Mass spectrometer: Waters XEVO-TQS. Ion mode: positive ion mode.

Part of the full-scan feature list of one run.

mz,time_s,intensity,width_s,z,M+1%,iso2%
628.379,433,6.6e6,35,-,-,-
584.917,433,6.1e6,22,-,-,-
539.854,433,6.0e6,22,-,-,-
578.900,433,5.9e6,35,-,-,-
474.370,437,7.4e6,114,-,-,-
711.334,437,6.1e6,54,-,-,-
562.705,437,5.7e6,19,-,-,-
123.683,440,6.9e6,35,-,-,-
628.251,440,6.5e6,25,-,-,-
520.202,440,6.5e6,47,-,-,-
584.661,440,6.3e6,60,-,-,-
628.443,440,6.2e6,51,-,-,-
496.518,440,5.9e6,44,-,-,-
623.002,443,6.3e6,47,-,-,-
387.888,443,6.0e6,19,-,-,-
798.639,446,6.8e6,44,-,-,-
622.810,446,5.9e6,38,-,-,-
628.187,446,5.5e6,13,-,-,-
578.836,449,6.8e6,22,-,-,-
606.552,449,6.2e6,44,-,-,-
608.088,449,6.2e6,44,-,-,-
622.875,449,5.6e6,19,-,-,-
496.198,452,6.5e6,82,-,-,-
539.918,452,6.5e6,51,-,-,-
578.772,452,6.1e6,127,-,-,-
562.513,456,7.5e6,94,-,-,-
562.578,459,7.4e6,32,-,-,-
520.267,459,6.6e6,22,-,-,-
622.938,459,6.5e6,63,-,-,-
326.369,459,5.9e6,32,-,-,-
358.057,462,6.5e6,104,-,-,-
563.922,462,6.4e6,35,-,-,-
326.177,462,6.2e6,28,-,-,-
457.727,462,5.6e6,25,-,-,-
326.113,465,6.2e6,19,-,-,-
564.178,468,7.4e6,161,-,-,-
564.242,468,7.1e6,66,-,-,-
518.538,468,6.9e6,63,-,-,-
239.818,468,6.4e6,70,-,-,-
518.026,468,6.1e6,54,-,-,-
520.010,468,5.3e6,25,-,-,-
628.507,471,7.0e6,89,-,-,-
139.561,471,6.1e6,38,-,-,-
496.326,475,6.9e6,32,-,-,-
578.900,475,6.4e6,25,-,-,-
652.126,475,5.3e6,16,-,-,-
628.443,481,6.9e6,25,-,-,-
667.040,481,6.2e6,32,-,-,-
562.642,481,5.9e6,35,-,-,-
584.085,484,7.3e6,155,-,-,-
474.242,487,5.7e6,22,-,-,-
711.398,490,6.3e6,19,-,-,-
628.379,494,6.4e6,57,-,-,-
608.216,497,7.3e6,173,-,-,-
518.154,497,6.9e6,72,-,-,-
607.960,497,5.4e6,28,-,-,-
608.024,500,7.1e6,107,-,-,-
358.121,500,5.5e6,51,-,-,-
240.458,503,6.7e6,28,-,-,-
496.134,503,6.5e6,25,-,-,-
357.993,503,6.4e6,28,-,-,-
519.882,503,5.9e6,28,-,-,-
388.144,503,5.7e6,28,-,-,-
445.629,503,5.5e6,19,-,-,-
578.836,506,7.2e6,72,-,-,-
652.382,506,7.1e6,40,-,-,-
754.666,506,7.0e6,120,-,-,-
490.693,506,6.7e6,59,-,-,-
579.412,506,6.2e6,22,-,-,-
539.854,506,5.7e6,32,-,-,-
562.001,509,6.7e6,22,-,-,-
628.187,509,6.4e6,70,-,-,-
666.912,509,6.2e6,53,-,-,-
584.661,509,6.0e6,44,-,-,-
578.900,513,6.7e6,75,-,-,-
623.002,513,6.5e6,56,-,-,-
579.156,513,6.4e6,91,-,-,-
752.426,516,6.2e6,19,-,-,-
652.318,516,6.2e6,43,-,-,-
564.434,516,5.7e6,32,-,-,-
798.703,519,7.5e6,32,-,-,-
628.251,519,7.3e6,97,-,-,-
607.896,519,7.1e6,31,-,-,-
535.053,519,7.1e6,31,-,-,-
652.126,519,6.9e6,56,-,-,-
608.088,519,6.9e6,65,-,-,-
534.989,519,6.8e6,59,-,-,-
446.589,519,6.6e6,88,-,-,-
564.370,522,7.3e6,82,-,-,-
578.964,522,7.2e6,72,-,-,-
608.344,522,7.0e6,85,-,-,-
579.092,522,6.8e6,101,-,-,-
540.046,525,7.5e6,138,-,-,-
666.784,525,7.3e6,161,-,-,-
496.326,525,7.2e6,28,-,-,-
696.036,525,5.5e6,31,-,-,-
623.323,528,7.4e6,69,-,-,-
138.921,528,7.4e6,37,-,-,-
622.875,528,7.3e6,85,-,-,-
564.114,528,7.2e6,110,-,-,-
797.743,528,7.2e6,88,-,-,-
563.986,528,7.0e6,101,-,-,-
667.104,528,6.8e6,44,-,-,-
564.498,528,6.4e6,31,-,-,-
563.794,528,6.3e6,37,-,-,-
711.334,531,7.0e6,66,-,-,-
623.259,531,6.8e6,88,-,-,-
579.348,531,6.8e6,56,-,-,-
623.194,531,6.7e6,66,-,-,-
519.946,531,6.7e6,34,-,-,-
534.797,537,7.3e6,59,-,-,-
666.848,537,7.1e6,56,-,-,-
623.131,537,6.6e6,91,-,-,-
652.190,537,6.3e6,62,-,-,-
535.309,537,5.8e6,40,-,-,-
564.050,540,7.4e6,104,-,-,-
496.262,540,7.3e6,31,-,-,-
667.040,540,7.2e6,43,-,-,-
665.632,540,6.8e6,53,-,-,-
607.832,540,6.8e6,56,-,-,-
579.284,540,6.6e6,53,-,-,-
358.313,540,6.6e6,37,-,-,-
584.661,540,6.0e6,21,-,-,-
562.129,540,5.9e6,37,-,-,-
623.067,543,7.5e6,47,-,-,-
579.220,546,7.1e6,78,-,-,-
388.080,559,6.4e6,29,-,-,-
686.243,562,6.9e6,22,-,-,-
683.426,569,7.1e6,19,-,-,-
516.746,572,7.4e6,19,-,-,-
562.578,591,7.2e6,54,-,-,-
579.092,619,7.1e6,19,-,-,-
540.750,645,7.4e6,32,-,-,-
610.201,657,7.2e6,13,-,-,-
622.746,664,6.9e6,22,-,-,-
583.957,670,7.4e6,44,-,-,-
430.073,680,7.2e6,19,-,-,-
473.858,680,7.1e6,38,-,-,-
518.666,692,7.3e6,25,-,-,-
578.708,692,7.1e6,22,-,-,-
488.325,692,6.8e6,19,-,-,-
488.197,708,7.3e6,28,-,-,-
539.854,708,7.3e6,41,-,-,-
554.960,721,7.5e6,28,-,-,-
528.076,743,7.5e6,57,-,-,-
542.158,743,7.0e6,25,-,-,-
628.763,746,7.4e6,44,-,-,-
555.152,746,6.9e6,25,-,-,-
570.131,749,7.4e6,22,-,-,-
430.393,755,7.5e6,28,-,-,-
430.201,759,7.3e6,57,-,-,-
798.511,762,7.4e6,19,-,-,-
606.168,765,7.5e6,35,-,-,-
402.676,765,7.2e6,38,-,-,-
488.389,768,7.5e6,32,-,-,-
539.854,784,7.0e6,28,-,-,-
797.935,790,7.2e6,19,-,-,-
488.005,790,7.1e6,44,-,-,-
518.090,793,7.5e6,41,-,-,-
555.024,797,7.2e6,28,-,-,-
583.829,800,7.5e6,60,-,-,-
496.582,809,7.3e6,19,-,-,-
430.137,819,6.7e6,32,-,-,-
752.362,822,7.1e6,22,-,-,-
430.393,831,7.2e6,44,-,-,-
540.942,831,6.9e6,22,-,-,-
606.168,835,7.0e6,22,-,-,-
562.642,841,7.2e6,22,-,-,-
490.629,863,7.1e6,22,-,-,-
430.329,873,7.1e6,25,-,-,-
430.137,873,6.6e6,32,-,-,-
711.334,876,6.9e6,28,-,-,-
488.197,882,7.5e6,32,-,-,-
533.645,882,7.5e6,38,-,-,-
